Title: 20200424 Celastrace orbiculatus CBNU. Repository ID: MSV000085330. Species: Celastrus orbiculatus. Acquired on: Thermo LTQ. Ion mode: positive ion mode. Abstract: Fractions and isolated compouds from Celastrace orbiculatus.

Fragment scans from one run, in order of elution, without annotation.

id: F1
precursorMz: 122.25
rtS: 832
mz: [110.82, 110.09, 104.92, 101.90, 101.22, 80.83, 78.82]
intensity: [11, 12, 4, 100, 3, 7, 3]

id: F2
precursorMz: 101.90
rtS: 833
mz: [99.26, 90.30, 81.40]
intensity: [11, 100, 82]

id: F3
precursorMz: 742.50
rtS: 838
mz: [675.48, 657.52, 639.49, 621.58, 461.35, 449.38]
intensity: [100, 74, 12, 3, 5, 16]

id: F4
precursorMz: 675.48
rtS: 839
mz: [657.54, 639.49, 621.68, 515.52, 461.43, 449.44, 405.47, 331.27, 265.21]
intensity: [100, 33, 11, 7, 10, 9, 5, 3, 5]

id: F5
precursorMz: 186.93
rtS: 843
mz: [163.89, 145.81, 142.82, 140.94, 135.83, 124.83, 114.83, 96.82]
intensity: [24, 100, 43, 4, 4, 47, 51, 22]

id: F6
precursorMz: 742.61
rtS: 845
mz: [689.48, 675.46, 657.51, 639.47, 461.37, 449.39]
intensity: [4, 100, 70, 10, 5, 14]

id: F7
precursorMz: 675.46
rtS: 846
mz: [657.61, 639.60, 621.51, 515.57, 461.33, 449.41, 405.28, 265.11]
intensity: [100, 28, 11, 9, 9, 11, 4, 4]

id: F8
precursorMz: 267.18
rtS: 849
mz: [249.10, 136.92, 130.94, 118.86, 112.94, 94.87]
intensity: [81, 17, 21, 100, 16, 4]

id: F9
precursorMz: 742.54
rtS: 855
mz: [689.46, 675.49, 657.51, 639.50, 461.44, 449.28]
intensity: [3, 100, 69, 12, 5, 14]

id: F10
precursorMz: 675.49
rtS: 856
mz: [657.53, 639.45, 621.61, 603.69, 515.54, 461.42, 449.42, 405.38, 265.20]
intensity: [100, 32, 12, 3, 9, 11, 18, 7, 6]

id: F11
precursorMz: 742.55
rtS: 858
mz: [689.54, 675.49, 657.58, 639.53, 461.50, 449.42]
intensity: [4, 100, 73, 13, 5, 13]

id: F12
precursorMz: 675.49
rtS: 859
mz: [657.52, 639.49, 621.54, 515.47, 461.36, 449.32, 405.41, 265.13]
intensity: [100, 29, 13, 8, 5, 10, 4, 6]

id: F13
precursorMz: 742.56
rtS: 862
mz: [675.50, 657.49, 639.50, 461.38, 449.41]
intensity: [100, 66, 10, 5, 14]

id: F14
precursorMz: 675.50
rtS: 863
mz: [657.60, 639.48, 621.51, 603.64, 515.49, 461.34, 449.43, 405.39, 331.21, 265.20]
intensity: [100, 30, 13, 4, 8, 7, 9, 5, 3, 5]

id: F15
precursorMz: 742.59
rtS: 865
mz: [689.42, 675.51, 657.49, 639.57, 461.41, 449.40]
intensity: [4, 100, 70, 12, 4, 12]

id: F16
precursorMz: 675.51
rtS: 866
mz: [657.60, 639.51, 621.54, 515.47, 487.32, 461.47, 449.41, 405.31, 265.12]
intensity: [100, 32, 8, 6, 3, 8, 11, 5, 4]

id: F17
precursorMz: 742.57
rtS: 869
mz: [689.46, 675.49, 657.50, 639.58, 461.46, 449.35]
intensity: [4, 100, 66, 11, 5, 13]

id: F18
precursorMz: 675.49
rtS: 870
mz: [657.50, 639.52, 621.62, 515.44, 461.37, 449.31, 431.30, 405.30, 265.16]
intensity: [100, 30, 10, 9, 7, 11, 3, 4, 5]

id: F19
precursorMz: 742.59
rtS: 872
mz: [689.56, 675.46, 657.52, 639.51, 461.50, 449.41]
intensity: [3, 100, 63, 11, 3, 12]

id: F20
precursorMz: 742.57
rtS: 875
mz: [689.47, 675.47, 657.49, 639.47, 461.47, 449.34]
intensity: [3, 100, 65, 11, 5, 12]

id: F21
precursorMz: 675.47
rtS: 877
mz: [657.50, 639.65, 621.65, 603.56, 515.39, 461.48, 449.39, 405.34, 265.26]
intensity: [100, 27, 12, 3, 7, 7, 7, 3, 5]

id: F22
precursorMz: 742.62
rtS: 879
mz: [689.42, 675.49, 657.48, 639.50, 461.41, 449.35]
intensity: [3, 100, 69, 13, 4, 12]

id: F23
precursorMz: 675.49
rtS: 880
mz: [657.53, 639.54, 621.49, 603.53, 515.44, 487.39, 461.34, 449.44, 405.23, 265.17]
intensity: [100, 33, 13, 4, 7, 3, 9, 12, 4, 5]

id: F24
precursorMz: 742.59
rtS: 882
mz: [689.44, 675.50, 657.49, 639.58, 461.48, 449.33]
intensity: [3, 100, 77, 11, 5, 15]

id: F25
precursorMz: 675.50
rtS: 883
mz: [657.52, 639.54, 621.49, 515.40, 461.43, 449.34, 405.36, 265.27]
intensity: [100, 32, 12, 10, 7, 12, 4, 5]

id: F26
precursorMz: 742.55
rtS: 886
mz: [707.25, 675.50, 657.53, 639.62, 461.43, 449.42]
intensity: [3, 100, 78, 12, 5, 15]

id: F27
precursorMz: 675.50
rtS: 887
mz: [657.51, 639.53, 621.54, 603.61, 515.39, 497.29, 461.33, 449.39, 405.34, 265.21]
intensity: [100, 28, 10, 6, 6, 4, 8, 12, 5, 4]

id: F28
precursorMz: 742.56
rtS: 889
mz: [675.48, 657.54, 639.60, 621.54, 461.44, 449.39]
intensity: [100, 76, 11, 3, 6, 15]

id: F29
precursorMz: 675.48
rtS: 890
mz: [657.53, 639.58, 621.54, 603.55, 515.48, 461.41, 449.43, 265.17]
intensity: [100, 29, 15, 4, 7, 8, 12, 3]

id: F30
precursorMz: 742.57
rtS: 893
mz: [689.49, 675.48, 657.57, 639.48, 461.42, 449.40]
intensity: [3, 100, 76, 12, 7, 15]

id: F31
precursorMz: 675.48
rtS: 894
mz: [657.51, 639.52, 621.58, 515.38, 461.39, 449.43, 405.29, 387.30, 265.20]
intensity: [100, 32, 12, 8, 10, 12, 6, 3, 7]

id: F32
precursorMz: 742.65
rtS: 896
mz: [689.52, 675.47, 657.52, 639.59, 461.47, 449.42]
intensity: [3, 100, 76, 12, 7, 17]

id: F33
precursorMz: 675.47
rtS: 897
mz: [657.61, 639.57, 621.58, 515.53, 461.45, 449.34, 405.25, 265.28]
intensity: [100, 23, 12, 8, 9, 12, 3, 5]

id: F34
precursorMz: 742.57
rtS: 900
mz: [689.46, 675.46, 657.51, 639.49, 461.36, 449.32]
intensity: [4, 100, 75, 13, 6, 15]

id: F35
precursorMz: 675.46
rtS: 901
mz: [657.47, 639.52, 621.49, 515.45, 461.42, 449.29, 265.21]
intensity: [100, 30, 14, 6, 8, 11, 4]

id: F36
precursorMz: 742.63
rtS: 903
mz: [689.44, 675.49, 657.50, 639.53, 461.47, 449.34]
intensity: [4, 100, 74, 12, 7, 13]

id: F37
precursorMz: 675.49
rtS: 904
mz: [657.52, 639.47, 621.68, 515.43, 461.45, 449.44, 405.35, 349.34, 265.28]
intensity: [100, 30, 13, 6, 8, 9, 6, 3, 3]

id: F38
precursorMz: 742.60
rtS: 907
mz: [689.57, 675.54, 657.50, 639.59, 621.51, 461.34, 449.31]
intensity: [4, 100, 74, 12, 3, 6, 17]

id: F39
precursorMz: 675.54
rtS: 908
mz: [657.54, 639.61, 621.47, 603.61, 515.50, 461.37, 449.45, 431.48, 405.40, 265.26]
intensity: [100, 34, 12, 4, 8, 10, 12, 4, 4, 6]

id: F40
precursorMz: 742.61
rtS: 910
mz: [689.45, 675.57, 657.47, 639.54, 461.35, 449.37]
intensity: [4, 100, 78, 12, 5, 14]

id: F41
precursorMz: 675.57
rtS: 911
mz: [657.52, 639.51, 621.57, 603.55, 515.52, 487.44, 461.41, 449.44, 405.39, 265.19]
intensity: [100, 32, 12, 5, 8, 3, 6, 14, 4, 5]

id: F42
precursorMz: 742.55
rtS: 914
mz: [707.26, 689.51, 675.49, 657.49, 639.49, 461.40, 449.42]
intensity: [3, 3, 100, 78, 14, 5, 13]

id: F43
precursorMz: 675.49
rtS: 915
mz: [657.62, 639.51, 621.51, 515.42, 461.40, 449.32, 405.21, 265.24]
intensity: [100, 30, 12, 6, 7, 13, 6, 3]

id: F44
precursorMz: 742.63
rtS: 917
mz: [689.61, 675.50, 657.50, 639.56, 461.38, 449.41]
intensity: [3, 100, 73, 12, 5, 15]

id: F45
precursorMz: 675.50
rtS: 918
mz: [657.53, 639.50, 621.60, 603.44, 515.41, 497.49, 461.40, 449.41, 405.32, 265.22]
intensity: [100, 32, 13, 3, 7, 3, 8, 9, 6, 4]

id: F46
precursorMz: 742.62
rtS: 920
mz: [675.49, 657.51, 639.51, 461.40, 449.36]
intensity: [100, 73, 13, 5, 14]

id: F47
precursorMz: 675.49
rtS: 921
mz: [657.51, 639.49, 621.54, 603.53, 515.49, 461.33, 449.31, 405.23, 265.26]
intensity: [100, 31, 10, 4, 8, 7, 14, 4, 6]

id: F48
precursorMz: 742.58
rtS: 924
mz: [675.50, 657.50, 639.50, 621.58, 461.38, 449.33]
intensity: [100, 75, 10, 3, 5, 13]

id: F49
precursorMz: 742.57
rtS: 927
mz: [689.63, 675.49, 657.48, 639.60, 461.35, 449.36]
intensity: [3, 100, 79, 11, 5, 14]

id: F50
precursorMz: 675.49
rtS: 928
mz: [657.53, 639.57, 621.52, 603.50, 515.38, 461.34, 449.44, 405.42, 265.27]
intensity: [100, 30, 11, 4, 6, 7, 13, 6, 5]

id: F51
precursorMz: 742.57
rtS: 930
mz: [689.53, 675.49, 657.49, 639.55, 461.43, 449.41]
intensity: [4, 100, 72, 11, 6, 13]

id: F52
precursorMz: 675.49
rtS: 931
mz: [657.52, 639.51, 621.55, 515.45, 461.44, 449.41, 405.32, 265.27]
intensity: [100, 30, 14, 7, 7, 12, 6, 4]

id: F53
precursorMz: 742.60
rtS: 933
mz: [689.63, 675.49, 657.50, 639.52, 461.36, 449.32]
intensity: [3, 100, 70, 11, 5, 14]

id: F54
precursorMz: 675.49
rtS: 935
mz: [657.61, 639.51, 621.61, 603.53, 515.43, 461.37, 449.35, 405.30, 265.20]
intensity: [100, 27, 12, 4, 6, 8, 12, 4, 5]

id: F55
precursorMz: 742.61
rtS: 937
mz: [689.49, 675.48, 657.48, 639.59, 461.41, 449.36]
intensity: [4, 100, 70, 10, 4, 14]

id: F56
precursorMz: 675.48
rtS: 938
mz: [657.55, 639.59, 621.55, 603.56, 515.54, 461.41, 449.31, 405.30, 265.20]
intensity: [100, 31, 12, 3, 6, 9, 12, 5, 6]

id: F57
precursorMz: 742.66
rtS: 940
mz: [689.47, 675.55, 657.49, 639.52, 461.40, 449.33]
intensity: [4, 100, 74, 11, 3, 11]

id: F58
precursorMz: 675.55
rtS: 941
mz: [657.59, 639.58, 621.62, 603.57, 515.45, 461.47, 449.42, 431.42, 405.35, 265.28]
intensity: [100, 30, 13, 6, 9, 10, 13, 3, 6, 6]

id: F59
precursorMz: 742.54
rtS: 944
mz: [689.55, 675.47, 657.51, 639.56, 461.42, 449.38]
intensity: [4, 100, 63, 12, 5, 12]

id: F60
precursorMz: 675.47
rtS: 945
mz: [657.58, 639.57, 621.54, 603.64, 515.50, 461.35, 449.36, 405.33, 265.17]
intensity: [100, 33, 12, 4, 9, 7, 15, 5, 6]
